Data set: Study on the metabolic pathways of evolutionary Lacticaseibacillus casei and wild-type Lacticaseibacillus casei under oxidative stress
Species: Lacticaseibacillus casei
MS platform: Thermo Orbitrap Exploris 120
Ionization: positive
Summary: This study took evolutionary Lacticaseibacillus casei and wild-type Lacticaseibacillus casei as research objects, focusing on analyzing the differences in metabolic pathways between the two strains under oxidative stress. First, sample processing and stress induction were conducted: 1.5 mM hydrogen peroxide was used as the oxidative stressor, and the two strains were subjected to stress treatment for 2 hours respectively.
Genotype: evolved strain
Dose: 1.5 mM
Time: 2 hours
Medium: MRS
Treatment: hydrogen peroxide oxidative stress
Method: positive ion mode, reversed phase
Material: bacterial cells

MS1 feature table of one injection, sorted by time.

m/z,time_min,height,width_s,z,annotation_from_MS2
203.0525,0.61,4.2e7,5,1,
195.0876,0.61,3.2e7,2,1,C8H11N4O2+
104.0706,0.62,3.9e8,2,1,
258.1100,0.62,2.5e8,2,1,C8H21NO6P+
87.0440,0.62,8.5e7,1,1,
86.0600,0.62,6.2e7,2,1,C4H8NO+
106.0498,0.62,5.8e7,2,1,C3H7NO3 [M+H]+
133.0607,0.62,4.2e7,2,1,
102.0549,0.62,2.7e7,1,1,
90.0549,0.62,4.9e8,2,1,C3H8NO2+
120.0655,0.62,1.4e8,2,1,C4H10NO3+
134.0448,0.62,4.9e7,2,1,Aspartic acid; C4H7NO4 [M+H]+
252.1077,0.62,4.2e7,3,1,C9H18NO7+
234.0971,0.62,4.0e7,2,1,C9H16NO6+
84.0444,0.62,2.3e7,1,1,C4H6NO+
74.0601,0.62,1.8e7,2,-,
176.1029,0.62,1.6e7,2,1,
266.1233,0.62,1.3e8,3,1,C10H20NO7+
130.0498,0.62,5.1e7,2,1,
102.0549,0.62,3.6e7,2,1,
162.1124,0.62,1.5e7,2,1,
148.0604,0.63,5.2e8,2,1,
166.0532,0.63,1.1e8,2,1,
342.1394,0.63,4.8e7,3,1,
118.0862,0.63,3.9e8,2,1,
114.0662,0.63,3.9e7,2,1,
282.1183,0.63,2.1e7,3,1,C10H20NO8+
310.1133,0.64,4.8e7,3,1,
129.0658,0.64,1.7e7,2,1,C5H9N2O2+
205.0818,0.64,5.3e7,2,1,
86.0601,0.64,1.9e7,1,-,C4H8NO+
209.1032,0.64,1.8e7,2,1,C9H13N4O2+
147.0764,0.65,4.4e7,2,1,C5H11N2O3+
261.0369,0.65,4.0e7,3,1,
132.0767,0.65,1.9e7,2,-,Creatine; C4H9N3O2 [M+H]+
182.0481,0.65,1.8e8,2,1,
244.1290,0.65,3.5e7,2,1,C10H18N3O4+
214.1298,0.66,5.7e7,2,1,C8H16N5O2+
116.0706,0.66,6.2e8,2,1,
98.9842,0.66,1.6e8,3,-,
70.0652,0.66,2.9e7,2,1,
365.1054,0.66,2.7e7,3,1,
145.1084,0.66,2.2e7,2,1,
200.1393,0.68,1.9e7,2,1,C9H18N3O2+
176.0918,0.68,5.3e7,2,1,C7H13NO4 [M+H]+
258.1448,0.68,4.5e7,2,1,C11H20N3O4+
217.1183,0.68,3.7e7,2,1,C9H17N2O4+
203.1139,0.68,3.1e7,1,1,C7H15N4O3+
317.1456,0.68,2.5e7,2,1,C12H21N4O6+
267.1088,0.68,2.0e7,2,1,C11H15N4O4+
276.1190,0.69,4.8e7,2,1,
246.1812,0.69,3.1e7,1,1,C11H24N3O3+
348.0705,0.69,2.6e7,3,1,
200.6188,0.69,2.3e7,1,2,
244.0928,0.69,2.1e7,1,1,
324.0592,0.69,1.8e7,2,-,
72.0808,0.69,1.5e8,1,-,
104.0706,0.69,1.2e8,2,1,
218.1135,0.69,2.4e7,2,1,
270.1561,0.70,4.4e7,2,1,C11H20N5O3+
187.1077,0.70,4.3e7,2,1,C8H15N2O3+
136.0618,0.70,3.6e7,1,1,
286.1509,0.70,3.5e7,2,1,
245.1132,0.70,1.9e7,2,-,
343.1611,0.70,1.9e7,2,1,C14H23N4O6+
277.6559,0.70,1.7e7,2,2,
274.1874,0.70,1.5e7,2,1,
118.0862,0.70,1.2e9,2,1,
235.1189,0.70,1.1e8,2,1,Cyclo(his-pro); C11H14N4O2 [M+H]+
202.1801,0.70,9.6e7,2,1,C11H24NO2+
280.1391,0.70,8.2e7,2,1,C11H22NO7+
173.0921,0.70,8.0e7,2,1,C7H13N2O3+
119.0896,0.70,6.3e7,2,1,
130.0975,0.70,2.7e7,2,1,
130.0863,0.70,2.7e7,2,-,C6H12NO2+
262.1285,0.70,2.5e7,2,1,
228.1455,0.70,2.3e7,2,1,C9H18N5O2+
321.1722,0.70,2.0e7,2,2,
301.1506,0.70,1.9e7,2,1,C12H21N4O5+
146.0924,0.70,1.8e7,2,-,
148.0968,0.70,1.7e7,2,-,C6H14NO3+
285.6535,0.70,1.7e7,2,-,
219.0975,0.70,1.7e7,2,-,C8H15N2O5+
175.1079,0.70,1.6e7,4,-,C7H15N2O3+
384.2062,0.70,1.6e7,2,2,
152.0567,0.70,1.5e7,2,-,
72.0809,0.71,3.4e8,1,1,
258.1101,0.75,1.7e7,4,1,C8H21NO6P+
148.0605,0.76,3.6e7,5,1,C5H10NO4+
72.0808,0.78,5.5e7,2,-,
215.0162,0.78,3.8e7,5,-,
100.0757,0.91,1.6e7,10,1,C5H10NO+
72.0808,0.91,6.1e7,1,-,
89.5067,0.91,1.8e7,9,-,
72.0808,0.93,1.5e8,2,1,
119.0896,0.93,3.0e7,2,1,
224.1280,0.93,2.2e7,1,1,C12H18NO3+
219.0974,0.93,1.7e7,2,1,
173.0921,0.94,2.3e7,2,1,C7H13N2O3+
201.0869,0.94,1.8e7,2,1,C8H13N2O4+
348.0703,0.95,1.8e8,2,1,
280.1390,0.95,1.4e8,2,1,C11H22NO7+
364.0653,0.95,9.3e7,2,1,
215.0162,0.95,6.8e7,3,1,
137.0458,0.95,4.9e7,2,1,
124.0393,0.95,4.1e7,2,1,
262.1285,0.95,4.0e7,2,1,C11H20NO6+
175.1077,0.95,2.3e7,2,1,C7H15N2O3+
325.0432,0.95,2.2e7,2,1,
270.1560,0.95,2.0e7,2,1,C11H20N5O3+
129.0183,0.95,1.7e7,2,1,
290.1347,0.95,1.6e7,2,1,
230.9901,0.95,1.6e7,3,-,
187.0713,0.95,1.6e7,2,1,
301.1506,0.95,1.5e7,2,1,C12H21N4O5+
187.1077,0.95,2.7e7,2,1,C8H15N2O3+
247.1288,0.95,2.1e7,2,1,Val-Glu; C10H18N2O5 [M+H]+
438.9804,0.96,1.9e7,3,1,
202.1801,0.96,8.4e7,2,1,
148.0968,0.97,2.3e7,2,1,C6H14NO3+
235.1188,0.98,1.8e8,2,1,Cyclo(his-pro); C11H14N4O2 [M+H]+
84.0444,0.98,2.6e7,1,1,C4H6NO+
130.0498,0.99,4.7e8,2,1,
259.0923,0.99,5.5e7,2,1,C10H15N2O6+
131.0532,0.99,2.5e7,2,1,
165.0546,0.99,2.0e7,3,1,
219.1338,0.99,1.6e7,2,1,C9H19N2O4+
344.1340,1.02,3.7e7,3,1,
346.0547,1.02,2.8e7,5,1,
100.0757,1.02,1.7e7,5,-,
243.1577,1.03,2.7e7,2,2,
260.1605,1.04,3.1e7,2,1,
246.1448,1.05,2.8e7,2,1,C10H20N3O4+
233.1132,1.05,1.7e7,2,1,
304.1504,1.05,1.6e7,2,1,
185.0920,1.06,5.0e7,3,1,C8H13N2O3+
233.1495,1.06,3.6e7,2,1,
277.6558,1.06,2.9e7,2,2,
247.1288,1.06,2.8e7,2,1,C10H19N2O5+
205.1182,1.06,2.1e7,2,1,
430.1932,1.06,1.8e7,2,1,C17H28N5O8+
182.0811,1.06,1.6e9,2,1,
165.0546,1.06,1.8e8,2,1,
136.0757,1.06,8.0e7,2,1,C8H10NO+
254.1611,1.08,1.6e7,3,1,
315.1663,1.08,4.2e7,2,1,C13H23N4O5+
214.6344,1.09,4.7e7,2,2,
226.1549,1.10,1.4e8,2,1,C11H20N3O2+
221.0920,1.10,5.1e7,2,1,C11H13N2O3+
189.1233,1.10,3.0e7,2,1,
260.1968,1.10,2.0e7,2,1,C12H26N3O3+
490.2143,1.10,1.6e7,2,1,C19H32N5O10+
276.1441,1.10,3.8e7,2,1,
284.0988,1.12,8.9e7,2,1,
132.1018,1.12,2.6e9,2,1,C6H14NO2+
86.0964,1.12,7.0e8,2,1,C5H12N+
133.1052,1.12,1.7e8,2,1,
175.1077,1.12,1.0e8,2,1,
121.0648,1.12,1.8e7,2,1,C8H9O+
219.1338,1.13,2.2e7,3,1,
269.0879,1.13,8.2e7,2,1,C10H13N4O5+
137.0458,1.13,6.1e7,2,1,
321.1720,1.13,2.9e7,3,2,
246.1448,1.15,2.9e7,2,1,C10H20N3O4+
237.0870,1.15,2.6e7,2,1,C11H13N2O4+
254.1611,1.16,7.8e7,2,1,
247.1288,1.16,3.2e7,2,1,
89.5067,1.16,2.3e7,2,-,
341.6852,1.16,2.3e7,2,2,
233.1132,1.16,2.2e7,2,1,C9H17N2O5+
229.1183,1.16,1.8e7,2,1,C10H17N2O4+
294.1547,1.16,4.8e8,2,1,
276.1441,1.16,1.2e8,2,1,
185.0921,1.16,4.3e7,2,1,C8H13N2O3+
239.1026,1.16,1.9e7,2,1,
303.1664,1.16,1.9e7,2,1,C12H23N4O5+
261.1444,1.17,8.8e7,2,1,C11H21N2O5+
132.1018,1.18,3.3e9,3,1,C6H14NO2+
86.0964,1.18,7.4e8,1,1,C5H12N+
212.1029,1.18,4.1e7,2,1,C9H14N3O3+
195.0764,1.18,2.7e7,2,1,C9H11N2O3+
86.0964,1.19,7.3e8,2,-,C5H12N+
132.1047,1.21,4.1e7,1,-,
86.0965,1.22,2.4e8,1,-,C5H12N+
237.0870,1.24,2.4e7,3,1,C11H13N2O4+
203.1390,1.26,3.9e7,3,1,C9H19N2O3+
89.5068,1.26,3.2e7,5,-,
215.1390,1.27,7.2e7,3,1,C10H19N2O3+
132.1019,1.27,2.4e8,5,-,
86.0965,1.27,6.4e7,5,-,C5H12N+
261.1445,1.29,4.2e7,3,1,C11H21N2O5+
384.2062,1.29,2.7e7,6,2,
100.0757,1.29,1.5e7,1,-,
155.0815,1.30,1.8e8,3,1,
189.1234,1.32,8.5e7,3,1,
221.0921,1.34,4.5e7,3,1,C11H13N2O3+
203.0815,1.34,2.4e7,3,1,C11H11N2O2+
254.1611,1.35,2.1e8,3,1,C11H20N5O2+
89.5068,1.35,3.5e7,4,-,
100.0757,1.35,1.5e7,4,-,
98.5121,1.36,1.6e7,8,-,
89.5068,1.37,3.6e7,2,-,
100.0757,1.38,1.6e7,7,-,
89.5068,1.40,3.8e7,2,-,
317.1822,1.41,1.8e7,3,1,C13H25N4O5+
89.5068,1.46,3.8e7,1,-,
89.5068,1.48,3.9e7,2,-,
132.1020,1.48,3.6e7,5,-,C6H14NO2+
251.1504,1.48,2.6e7,4,1,
189.1235,1.48,2.7e7,3,1,
100.0758,1.48,1.6e7,5,-,
278.6639,1.51,1.6e7,6,2,
239.1028,1.53,2.2e7,3,1,Gly-Tyr; C11H14N2O4 [M+H]+
89.5068,1.55,3.7e7,2,-,
88.0758,1.55,3.9e7,1,-,C4H10NO+
88.0758,1.56,4.4e7,3,1,C4H10NO+
132.1020,1.57,2.5e7,12,-,C6H14NO2+
246.1450,1.57,3.2e7,3,1,
89.5068,1.64,4.0e7,6,-,
199.1078,1.64,3.1e7,4,1,
100.0758,1.64,1.7e7,13,-,
89.5068,1.67,3.8e7,6,-,
217.1548,1.70,3.8e7,3,1,
100.0757,1.80,1.6e7,9,-,
89.5068,1.83,3.8e7,5,-,
89.5068,1.88,3.8e7,4,-,
183.6105,1.91,2.9e7,12,1,
89.5068,1.92,3.9e7,8,-,
211.1078,1.92,3.0e7,4,1,
100.0757,1.96,1.7e7,4,-,
279.1340,2.00,1.6e7,3,1,
100.0757,2.00,5.3e7,4,1,
328.1391,2.01,5.1e7,6,1,
245.0954,2.02,1.8e7,4,1,C10H17N2O3S+
120.0807,2.04,2.4e8,2,1,C8H10N+
166.0861,2.04,1.9e9,4,1,
431.2248,2.04,1.6e7,3,1,C17H31N6O7+
100.0756,2.06,1.9e7,1,-,
272.1604,2.07,1.6e7,11,1,
169.0971,2.08,2.3e7,4,1,
89.5067,2.10,3.3e7,3,-,
89.5068,2.13,3.7e7,2,-,
100.0757,2.13,2.3e7,8,-,
89.5068,2.15,3.9e7,2,-,
221.0921,2.18,3.6e7,5,1,C11H13N2O3+
100.0757,2.19,1.7e7,10,-,
98.5121,2.19,1.5e7,20,-,
89.5068,2.21,4.0e7,3,-,
89.5068,2.23,3.7e7,4,-,
89.5068,2.36,3.8e7,6,1,
100.0757,2.36,1.6e7,3,-,
100.0757,2.42,1.6e7,6,-,
189.1234,2.42,5.3e7,3,1,C8H17N2O3+
89.5068,2.42,3.5e7,5,-,
260.1606,2.46,1.7e7,4,1,C11H22N3O4+
344.1818,2.51,2.2e7,5,1,C15H26N3O6+
89.5068,2.52,3.1e7,3,-,
227.1027,2.54,2.0e7,5,1,
89.5068,2.56,2.8e7,1,-,
100.0757,2.58,1.6e7,6,-,
343.1977,2.61,3.1e7,5,1,C15H27N4O5+
89.5068,2.64,2.7e7,5,-,
195.1228,2.68,3.5e7,4,1,
240.1806,2.68,2.3e7,4,1,
89.5068,2.71,2.5e7,6,-,
418.7224,2.76,4.7e7,4,2,
189.1234,2.77,1.1e8,3,1,C8H17N2O3+
411.2171,2.77,2.4e7,3,2,
89.5068,2.80,1.9e7,13,-,
242.1865,2.82,3.4e7,2,1,C12H24N3O2+
390.2120,2.82,6.1e7,2,2,
359.1928,2.83,5.2e7,5,1,C15H27N4O6+
322.6721,2.83,1.9e7,2,2,
229.1548,2.84,5.0e7,2,1,
351.1828,2.84,5.7e7,2,2,
483.7361,2.84,1.7e7,3,2,
332.1819,2.85,2.2e7,2,1,
327.1904,2.86,2.3e7,2,2,
247.1290,2.87,1.6e7,2,1,
718.8248,2.88,9.3e7,2,2,
276.1709,2.88,1.9e7,2,1,C15H22N3O2+
629.2899,2.88,1.8e7,2,1,
690.3140,2.89,1.9e7,2,2,
446.7358,2.90,5.9e7,2,2,
589.7944,2.90,2.7e7,2,2,
532.2683,2.90,2.1e7,2,2,
331.1979,2.90,5.0e7,2,1,C14H27N4O5+
471.2567,2.90,1.9e7,2,1,C20H35N6O7+
586.2707,2.90,1.7e7,2,2,
371.2292,2.90,1.6e7,2,1,C17H31N4O5+
279.1341,2.91,3.4e7,2,1,tyrosyl-proline; C14H18N2O4 [M+H]+
362.7089,2.91,7.3e7,2,2,
263.6347,2.91,6.6e7,2,2,
254.6294,2.91,4.3e7,2,2,
292.6738,2.91,3.8e7,3,2,
547.7655,2.91,3.2e7,2,2,
446.2249,2.91,2.5e7,3,-,
414.2351,2.93,9.4e7,2,1,
582.3253,2.93,2.2e7,2,1,C26H44N7O8+
666.8318,2.94,5.3e7,3,2,
344.1818,2.95,5.2e7,2,1,
345.6872,2.95,2.2e7,2,2,
246.1450,2.96,1.7e7,2,1,
231.1704,2.97,1.2e8,2,1,
340.1799,2.97,5.2e7,2,2,
561.7624,2.97,3.1e7,3,2,
247.1290,2.97,2.4e7,2,1,C10H19N2O5+
581.8025,2.98,1.7e7,2,2,
328.1925,2.98,1.9e7,3,2,
430.2300,2.99,1.6e7,3,1,C18H32N5O7+
553.2914,3.00,2.0e8,2,2,
442.2663,3.00,2.4e7,2,1,C20H36N5O6+
739.3586,3.00,1.6e7,2,3,
552.2305,3.00,2.1e7,2,1,
270.1925,3.01,2.9e7,2,1,
243.1829,3.01,2.6e7,2,2,
675.2838,3.01,1.9e7,2,1,C27H43N6O14+
317.6636,3.01,2.4e7,3,1,
384.5370,3.01,1.8e7,3,3,
302.1964,3.01,1.8e7,2,1,
576.3020,3.01,1.7e7,3,2,
400.2194,3.02,2.4e7,3,2,
102.0914,3.02,1.7e7,2,1,
471.2566,3.03,2.4e7,2,1,C20H35N6O7+
392.2219,3.04,1.3e8,2,2,
309.6661,3.04,1.1e8,2,2,
529.2622,3.04,2.4e7,2,1,C22H37N6O9+
602.2787,3.04,1.6e7,3,-,
488.2355,3.04,1.4e8,2,1,
444.2456,3.04,4.0e7,2,1,C19H34N5O7+
229.1548,3.04,1.7e8,3,1,
427.2302,3.04,9.2e7,2,2,
577.7852,3.04,3.6e7,2,2,
274.1763,3.06,4.2e7,2,1,C12H24N3O4+
343.1979,3.06,2.2e7,3,1,C15H27N4O5+
428.2506,3.06,2.9e7,2,1,
376.1718,3.06,2.6e7,2,1,
545.2937,3.06,1.8e7,2,1,C23H41N6O9+
393.1773,3.08,1.8e7,3,1,
318.1663,3.08,1.6e7,3,1,C13H24N3O6+
414.2351,3.08,2.6e7,4,1,C18H32N5O6+
764.3566,3.09,4.5e7,2,2,
243.1830,3.09,8.3e7,2,2,
531.2781,3.09,2.2e7,2,1,C22H39N6O9+
539.2654,3.09,1.7e7,3,3,
102.0914,3.10,4.1e7,2,1,C5H12NO+
231.1705,3.10,3.2e7,2,1,
304.1506,3.10,1.6e7,2,1,C12H22N3O6+
357.2136,3.10,2.7e7,2,1,C16H29N4O5+
239.1491,3.11,6.5e7,2,-,C10H23O6+
284.2070,3.11,4.0e7,2,1,
430.2301,3.11,3.8e7,2,1,C18H32N5O7+
497.2724,3.11,2.7e7,2,1,
247.1290,3.11,2.0e7,2,1,C10H19N2O5+
556.3096,3.12,4.0e7,2,1,C24H42N7O8+
223.1078,3.12,6.1e7,2,1,Glycyl-L-phenylalanine; C11H14N2O3 [M+H]+
256.8505,3.12,2.5e7,2,3,
460.2406,3.12,2.1e7,2,1,C19H34N5O8+
260.1606,3.12,1.6e7,2,1,C11H22N3O4+
221.1698,3.13,2.1e7,2,2,
286.1762,3.14,4.5e7,2,1,
205.0971,3.15,8.2e8,2,1,
188.0706,3.15,6.7e8,2,1,
229.1184,3.15,2.2e7,2,1,C10H17N2O4+
146.0601,3.15,1.7e7,2,1,
843.3919,3.16,2.0e7,3,2,
755.3576,3.16,1.6e7,2,1,
382.6861,3.16,6.4e7,3,2,
575.2805,3.16,3.3e7,3,2,
200.0472,3.17,1.4e9,2,1,C9H11ClNO2+
154.0418,3.17,7.5e7,2,1,C8H9ClN+
411.2603,3.17,2.9e7,3,1,
256.8504,3.17,4.2e7,2,3,
522.2197,3.18,5.4e7,2,1,C23H32N5O9+
527.2828,3.19,2.6e7,2,1,C23H39N6O8+
491.2175,3.20,5.6e7,2,1,C20H35N4O8S+
508.2518,3.20,2.6e7,2,1,
441.7379,3.20,2.4e7,2,2,
544.7726,3.21,7.1e7,3,2,
535.2515,3.21,2.4e7,2,1,C24H35N6O8+
542.7914,3.22,2.7e7,3,2,
655.3418,3.22,1.7e7,4,1,
581.8149,3.23,5.2e7,2,2,
390.6838,3.24,2.2e7,3,2,
504.2621,3.24,4.6e7,2,2,
464.2143,3.24,2.2e7,2,1,C21H30N5O7+
357.2135,3.24,1.6e7,3,1,
511.2880,3.24,1.5e7,2,1,C23H39N6O7+
300.2018,3.25,6.1e7,2,1,C12H26O7 [M+NH4]+
283.1753,3.25,5.7e7,2,1,
328.2333,3.25,4.5e7,2,1,
286.1763,3.25,1.6e7,4,1,
477.2381,3.25,1.5e7,2,1,C20H37N4O7S+
829.7427,3.26,3.5e7,3,3,
560.2933,3.26,3.2e7,2,1,C24H42N5O10+
644.3260,3.27,2.0e7,2,1,C27H46N7O11+
652.2999,3.27,1.9e7,2,2,
337.6792,3.27,6.4e7,2,2,
674.3519,3.27,3.9e7,2,1,
640.2945,3.27,2.6e7,3,2,
